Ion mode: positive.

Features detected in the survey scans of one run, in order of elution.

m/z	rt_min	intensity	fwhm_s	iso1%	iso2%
186.956	0.14	8.8e1	9	-	-
185.991	0.15	4.1e1	4	-	-
178.990	0.16	4.3e1	7	-	-
147.938	0.19	6.6e1	3	-	-
381.846	0.19	4.9e1	14	-	-
125.968	0.19	6.2e1	20	-	-
386.843	0.20	4.1e1	3	-	-
380.841	0.22	5.0e1	5	-	-
186.981	0.25	1.7e2	7	-	-
149.938	0.29	6.0e1	7	-	-
382.845	0.30	6.4e1	34	-	-
147.933	0.31	4.1e1	5	-	-
297.085	0.34	9.0e1	12	-	-
281.055	0.35	6.0e1	17	-	-
117.963	0.38	1.1e2	15	-	-
384.847	0.39	5.2e1	7	-	-
386.844	0.41	4.9e1	3	-	-
144.966	0.42	4.2e1	19	-	-
182.967	0.44	1.1e2	24	-	-
147.945	0.44	9.7e1	16	-	-
149.936	0.45	5.6e1	17	-	-
386.842	0.45	4.1e1	6	-	-
383.842	0.52	4.9e1	3	-	-
297.087	0.56	8.2e1	2	-	-
185.989	0.58	4.8e1	30	-	-
147.947	0.59	8.2e1	5	-	-
386.845	0.59	5.1e1	9	-	-
138.976	0.59	5.1e1	7	-	-
144.963	0.59	4.6e1	13	-	-
281.053	0.60	6.7e1	7	-	-
125.968	0.60	6.0e1	12	-	-
116.955	0.60	5.8e1	24	-	-
384.847	0.60	5.6e1	10	-	-
223.066	0.60	4.5e1	10	-	-
381.845	0.60	4.5e1	5	-	-
140.955	0.61	4.9e1	8	-	-
117.960	0.62	7.5e1	5	-	-
154.970	0.63	9.0e1	10	-	-
116.957	0.63	6.0e1	9	-	-
380.840	0.63	5.4e1	5	-	-
